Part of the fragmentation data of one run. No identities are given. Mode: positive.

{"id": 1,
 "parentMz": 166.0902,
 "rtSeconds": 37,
 "productMz": [103.0548, 120.0812, 95.0494, 105.0457, 91.0550, 104.0574, 118.0670, 121.0849, 77.0385, 102.0473, 93.0697, 79.0548, 131.0740, 84.9584],
 "height": [100.0, 88.8, 34.4, 31.9, 23.0, 17.0, 15.6, 13.5, 12.6, 12.3, 11.4, 8.1, 7.0, 5.3]}

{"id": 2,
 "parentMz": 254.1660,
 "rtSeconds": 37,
 "productMz": [195.1151, 196.1139, 167.1207, 254.1621, 125.0730, 234.9571, 198.9264, 190.0381, 200.9633, 153.0667, 150.1082, 168.1105, 122.0970, 235.1152, 252.1514, 98.0588, 154.0833, 149.1103],
 "height": [100.0, 26.4, 17.2, 15.2, 13.8, 13.6, 8.5, 4.9, 4.7, 4.6, 4.4, 4.4, 4.3, 4.2, 4.0, 3.9, 3.9, 3.7]}

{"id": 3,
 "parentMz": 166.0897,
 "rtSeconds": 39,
 "productMz": [103.0545, 120.0818, 93.0685, 77.0388, 121.0846, 104.0617, 95.0486, 119.0699, 105.0506, 115.0869, 130.0612, 79.0545, 92.0624, 118.0598, 91.0561, 102.9657, 131.0481],
 "height": [100.0, 67.1, 17.6, 9.1, 8.6, 6.3, 5.3, 5.1, 4.9, 4.9, 4.6, 4.5, 4.5, 4.2, 3.7, 3.1, 3.0]}

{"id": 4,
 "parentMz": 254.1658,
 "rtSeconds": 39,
 "productMz": [195.1110, 167.1176, 196.1180, 177.1029, 153.0679, 154.0694, 235.9521, 138.9604, 110.0692, 152.1057, 197.1194, 125.0747, 165.0661, 200.9356, 234.9560, 224.1584, 122.0966, 166.0633],
 "height": [100.0, 31.0, 20.3, 9.2, 9.0, 8.7, 8.5, 8.0, 7.7, 7.5, 7.5, 7.3, 7.3, 7.3, 6.5, 6.3, 5.8, 5.8]}

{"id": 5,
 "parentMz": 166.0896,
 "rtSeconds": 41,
 "productMz": [103.0556, 120.0817, 95.0509, 105.0439, 77.0388, 104.0590, 121.0857, 102.0430, 74.0201, 91.0501, 156.9627, 79.0546, 158.0827, 118.0598, 98.9759, 125.0655, 119.0661],
 "height": [100.0, 76.4, 25.9, 19.8, 16.9, 16.5, 10.4, 9.0, 8.3, 7.3, 6.9, 6.3, 6.3, 5.6, 5.4, 4.4, 4.2]}

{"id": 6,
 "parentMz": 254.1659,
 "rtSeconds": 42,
 "productMz": [195.1130, 167.1172, 125.0723, 196.1162, 236.9494, 234.9530, 70.0659, 81.0332, 100.0759, 198.9349, 220.1021, 98.0649, 102.9205, 227.1073, 168.1348, 99.0456, 126.0829, 168.9789],
 "height": [100.0, 14.9, 13.0, 6.1, 5.8, 5.6, 5.1, 4.5, 4.5, 3.5, 3.5, 3.4, 3.4, 3.4, 3.2, 3.0, 3.0, 3.0]}

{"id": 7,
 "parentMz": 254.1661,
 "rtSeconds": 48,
 "productMz": [195.1133, 167.1178, 196.1160, 194.1296, 125.0723, 254.1643, 98.0584, 84.0791, 46.9288, 154.0659, 234.9410, 70.0658, 126.0724, 198.9346, 99.0645, 122.0965, 237.1293, 246.0041],
 "height": [100.0, 17.8, 16.2, 11.3, 10.4, 7.8, 4.9, 3.7, 3.2, 3.2, 3.2, 3.1, 2.9, 2.8, 2.4, 2.4, 2.1, 2.1]}

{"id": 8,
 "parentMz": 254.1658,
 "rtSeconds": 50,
 "productMz": [195.1132, 167.1183, 125.0731, 98.0629, 122.0966, 154.0749, 196.1182, 194.1396, 156.0296, 148.0764, 234.9468, 179.0677, 99.0646, 121.9980, 116.0736, 155.0677, 126.0582, 150.0920],
 "height": [100.0, 23.5, 18.8, 10.6, 9.1, 8.3, 7.3, 5.9, 5.2, 4.9, 4.9, 4.5, 3.8, 3.5, 3.4, 3.4, 3.1, 3.0]}

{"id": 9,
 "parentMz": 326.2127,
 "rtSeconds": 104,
 "productMz": [213.1244, 70.0638, 116.0701, 86.0977, 183.1505, 190.0336, 71.0671, 98.0649, 242.0120, 275.0892, 206.0548, 169.0950, 223.1577, 229.1580, 239.0661, 172.0585, 195.1058, 263.1074],
 "height": [100.0, 21.2, 12.9, 11.9, 10.5, 7.7, 6.5, 6.5, 6.3, 6.1, 5.9, 5.7, 5.7, 5.3, 5.3, 4.9, 4.9, 4.6]}

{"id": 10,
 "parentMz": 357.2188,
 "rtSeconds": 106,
 "productMz": [244.1292, 147.0778, 245.1304, 130.0509, 227.1057, 211.1391, 70.0657, 86.0999, 148.0639, 110.0690, 152.0740, 98.0556, 101.0793, 102.0557, 247.1250, 116.0666, 226.1090, 243.1432],
 "height": [100.0, 56.2, 27.3, 22.0, 17.0, 13.1, 12.4, 10.5, 9.1, 6.9, 6.7, 6.2, 6.2, 6.0, 6.0, 5.7, 5.7, 5.7]}

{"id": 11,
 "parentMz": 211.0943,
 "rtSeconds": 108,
 "productMz": [168.0663, 196.0615, 169.0722, 183.0919, 184.0970, 193.0718, 181.0174, 198.0813, 181.0721, 82.0518, 139.1330, 85.9656, 110.0690, 182.0738, 129.0743, 159.0615, 197.0635, 167.0690],
 "height": [100.0, 42.8, 28.2, 26.7, 15.6, 10.3, 9.3, 8.8, 8.6, 8.3, 8.3, 7.8, 7.8, 7.3, 6.8, 6.5, 6.5, 6.3]}

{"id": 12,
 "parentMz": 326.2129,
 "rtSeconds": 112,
 "productMz": [213.1281, 214.1288, 70.0708, 116.0743, 317.2281, 148.0457, 197.1322, 172.0503, 215.1471, 166.0587, 186.1217, 211.1457, 120.8324, 198.1268, 248.1790, 266.0728, 276.1688, 285.1059],
 "height": [100.0, 31.3, 16.3, 14.1, 10.6, 8.9, 8.1, 7.9, 7.9, 7.4, 7.4, 7.2, 6.4, 6.4, 6.2, 5.9, 5.9, 5.9]}

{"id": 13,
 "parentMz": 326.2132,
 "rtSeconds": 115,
 "productMz": [213.1270, 86.0959, 70.0641, 214.1312, 270.1221, 116.0738, 308.9276, 129.1037, 130.0687, 183.1492, 203.0829, 100.0250, 162.0612, 166.0587, 284.2132, 230.1628, 98.0524, 208.0911],
 "height": [100.0, 17.9, 11.5, 8.8, 8.5, 8.1, 7.7, 7.3, 7.3, 7.3, 7.1, 6.7, 6.7, 6.7, 6.5, 6.2, 6.0, 6.0]}

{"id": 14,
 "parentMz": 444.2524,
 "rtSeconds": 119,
 "productMz": [244.1308, 147.0765, 173.1302, 230.1174, 245.1188, 231.1029, 227.1061, 213.1169, 212.1033, 226.1188, 70.0649, 217.1333, 260.0762, 84.0792, 161.0454, 201.1253, 102.0558, 148.0996],
 "height": [100.0, 36.2, 28.4, 23.9, 18.3, 15.8, 11.0, 9.5, 8.4, 6.9, 6.6, 6.2, 6.0, 5.6, 5.6, 5.4, 5.3, 5.3]}

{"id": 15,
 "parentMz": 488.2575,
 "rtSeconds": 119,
 "productMz": [229.1554, 244.1320, 182.0423, 245.1268, 217.1332, 341.1810, 120.0800, 171.0779, 183.1500, 342.1791, 215.1444, 235.1009, 101.0217, 212.1003, 240.1051, 213.0761, 227.0226, 223.0717],
 "height": [100.0, 90.5, 86.4, 86.4, 62.3, 50.0, 27.9, 27.5, 24.8, 20.4, 19.7, 19.7, 17.3, 16.3, 16.0, 15.6, 15.3, 13.3]}

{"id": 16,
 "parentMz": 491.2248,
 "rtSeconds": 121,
 "productMz": [229.1552, 182.0464, 171.0771, 244.1303, 217.1317, 245.1287, 341.1814, 263.0683, 342.1800, 120.0781, 427.2196, 199.0816, 172.0801, 230.1557, 147.0815, 183.1490, 246.0405, 136.0710],
 "height": [100.0, 45.8, 26.9, 23.8, 19.1, 15.3, 14.7, 13.0, 10.5, 8.8, 8.8, 7.7, 7.2, 6.8, 5.8, 5.8, 5.5, 5.4]}

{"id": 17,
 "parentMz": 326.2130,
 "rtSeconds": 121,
 "productMz": [213.1240, 214.1273, 70.0658, 183.1503, 86.0970, 116.0724, 215.1391, 229.1550, 98.0584, 185.1660, 250.1100, 190.0596, 217.0674, 314.1396, 172.0497, 211.1404, 94.0606, 159.0777],
 "height": [100.0, 19.2, 15.0, 12.1, 11.8, 9.4, 8.6, 8.6, 8.2, 5.4, 5.4, 5.1, 5.1, 5.1, 4.9, 4.9, 4.8, 4.8]}

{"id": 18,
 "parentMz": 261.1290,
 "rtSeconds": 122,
 "productMz": [136.0760, 107.0502, 154.0695, 98.0560, 155.0789, 91.0563, 119.0486, 188.1023, 190.0993, 70.0659, 152.9482, 152.0587, 137.0810, 186.0086, 244.0989, 129.0964, 153.0664, 111.0948],
 "height": [100.0, 63.2, 45.1, 40.8, 27.1, 24.9, 20.9, 19.1, 15.9, 14.1, 13.7, 13.4, 13.0, 13.0, 12.3, 11.9, 10.5, 10.1]}

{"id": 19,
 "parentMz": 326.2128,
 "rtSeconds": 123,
 "productMz": [213.1242, 86.0985, 214.1274, 229.1545, 70.0641, 116.0742, 190.0330, 183.1475, 185.1673, 184.1468, 157.0986, 129.1002, 211.1520, 239.0860, 227.0499, 180.0314, 275.0629, 168.0771],
 "height": [100.0, 13.6, 11.7, 11.7, 10.6, 9.5, 8.8, 7.3, 6.7, 6.6, 4.8, 4.4, 4.4, 4.4, 4.3, 4.2, 4.2, 3.8]}

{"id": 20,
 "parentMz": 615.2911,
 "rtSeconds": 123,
 "productMz": [247.1112, 369.1705, 240.1334, 386.1733, 258.1133, 212.1054, 241.0902, 230.1161, 370.1562, 209.0853, 376.1550, 203.1083, 341.1458, 474.5340, 229.1581, 195.1148, 340.2093, 362.7325],
 "height": [100.0, 23.6, 16.4, 16.1, 14.1, 13.9, 13.4, 12.5, 11.8, 11.6, 10.2, 9.0, 8.1, 7.9, 7.8, 7.4, 7.4, 7.4]}

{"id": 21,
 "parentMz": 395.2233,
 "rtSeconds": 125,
 "productMz": [266.1267, 110.0709, 249.0987, 217.1242, 155.0954, 70.0660, 267.1250, 363.1794, 248.1128, 328.1500, 176.0889, 261.1366, 322.1800, 233.1022, 209.0926, 218.1117, 227.1133, 244.1302],
 "height": [100.0, 52.2, 49.6, 45.8, 45.5, 42.7, 34.3, 29.4, 17.7, 17.4, 16.9, 16.6, 15.3, 15.1, 14.8, 14.8, 14.3, 14.3]}

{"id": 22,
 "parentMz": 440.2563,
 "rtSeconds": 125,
 "productMz": [212.1035, 229.1538, 167.0833, 211.1417, 327.1629, 244.1610, 183.1473, 184.1097, 230.1214, 213.0997, 196.0655, 328.1722, 325.1824, 309.1488, 326.1747, 152.0697, 279.9420, 308.1693],
 "height": [100.0, 52.3, 45.8, 40.9, 36.9, 32.9, 32.0, 29.5, 26.5, 25.5, 24.6, 19.7, 19.1, 16.9, 16.0, 15.1, 13.5, 12.9]}

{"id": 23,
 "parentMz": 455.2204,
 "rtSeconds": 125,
 "productMz": [215.1400, 216.1442, 167.0850, 245.1144, 102.0553, 292.1386, 183.1442, 229.1583, 241.0817, 86.1018, 84.0429, 200.1146, 183.0648, 281.1164, 362.1745, 71.0672, 110.0761, 130.0542],
 "height": [100.0, 14.5, 13.7, 13.7, 12.9, 10.4, 9.7, 9.3, 8.3, 7.7, 7.2, 7.2, 6.9, 6.2, 5.6, 5.3, 5.3, 5.1]}

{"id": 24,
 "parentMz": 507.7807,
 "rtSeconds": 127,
 "productMz": [217.1195, 314.1725, 266.1268, 474.2121, 345.1711, 363.1798, 191.0823, 208.1140, 300.1432, 155.0915, 110.0723, 181.0987, 328.6868, 346.1608, 249.0970, 328.1488, 491.2350, 195.1147],
 "height": [100.0, 60.2, 48.7, 43.1, 42.3, 34.4, 23.2, 22.8, 21.3, 19.6, 18.4, 18.4, 14.7, 14.7, 14.2, 14.1, 12.7, 12.3]}

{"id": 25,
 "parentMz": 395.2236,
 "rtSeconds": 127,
 "productMz": [266.1263, 110.0724, 249.0986, 155.0965, 217.1196, 245.1167, 267.1257, 248.1187, 328.1478, 168.0904, 346.1555, 300.1393, 221.0996, 314.1732, 70.0668, 203.1009, 84.0851, 178.1292],
 "height": [100.0, 55.0, 37.2, 34.2, 29.5, 25.0, 23.4, 22.1, 20.0, 18.0, 18.0, 16.1, 15.9, 14.0, 13.4, 12.3, 12.1, 11.9]}

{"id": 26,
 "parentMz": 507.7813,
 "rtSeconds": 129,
 "productMz": [217.1177, 314.1732, 474.2075, 363.1789, 266.1228, 345.1696, 237.1168, 110.0714, 346.1517, 235.1165, 473.2302, 155.0936, 246.1216, 70.0666, 208.1084, 191.0836, 84.0443, 249.1017],
 "height": [100.0, 91.2, 45.9, 41.4, 33.3, 32.8, 24.2, 22.8, 22.0, 18.8, 18.5, 17.8, 15.6, 14.0, 14.0, 12.5, 12.0, 11.4]}

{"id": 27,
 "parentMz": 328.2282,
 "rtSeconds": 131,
 "productMz": [229.1560, 215.1414, 70.0652, 86.0970, 181.0995, 183.1465, 213.1263, 230.1513, 201.0694, 169.1333, 98.0586, 322.1825, 211.1456, 226.1192, 217.1289, 190.0337, 146.0527, 199.1149],
 "height": [100.0, 20.3, 14.4, 14.3, 11.3, 10.7, 10.1, 9.5, 6.1, 5.9, 5.7, 5.7, 5.4, 5.0, 4.8, 4.4, 4.3, 4.2]}

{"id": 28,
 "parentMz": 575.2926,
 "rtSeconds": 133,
 "productMz": [428.2137, 217.1371, 245.1290, 331.1535, 332.1695, 447.2572, 226.1176, 120.0799, 229.1580, 167.1198, 358.2545, 195.1147, 115.0870, 203.1009, 197.1141, 215.1375, 429.2034, 530.2716],
 "height": [100.0, 75.0, 64.3, 55.9, 38.9, 36.8, 28.1, 26.7, 25.3, 22.6, 20.8, 18.8, 18.4, 16.0, 15.6, 15.6, 15.6, 14.9]}

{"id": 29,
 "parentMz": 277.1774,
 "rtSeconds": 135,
 "productMz": [70.0663, 183.1525, 211.1463, 169.1348, 86.0946, 147.0798, 227.1054, 98.0582, 130.0538, 197.1280, 212.1439, 244.1242, 115.0872, 137.0713, 264.2094, 84.0479, 124.0886, 151.1250],
 "height": [100.0, 98.1, 52.0, 42.6, 40.9, 29.9, 24.4, 22.8, 22.5, 20.0, 19.4, 14.2, 13.0, 12.7, 12.3, 11.9, 11.1, 9.8]}

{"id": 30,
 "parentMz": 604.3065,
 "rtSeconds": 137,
 "productMz": [261.1254, 326.1732, 169.1353, 489.2309, 227.1018, 233.1303, 197.1299, 360.1927, 490.2403, 441.2341, 136.0784, 461.2409, 327.1735, 229.1218, 262.1306, 245.1205, 234.1345, 604.2996],
 "height": [100.0, 94.7, 93.8, 83.6, 80.1, 71.6, 70.8, 39.3, 31.5, 29.6, 27.9, 22.2, 20.4, 20.2, 19.8, 17.8, 17.0, 15.9]}

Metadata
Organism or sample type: Pseudomonas aeruginosa
Instrument: microTOF LC
Genotype: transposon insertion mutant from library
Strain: PA14
Extract: ethyl acetate/methanol
Data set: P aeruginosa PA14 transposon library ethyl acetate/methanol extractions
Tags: proteomics
Repository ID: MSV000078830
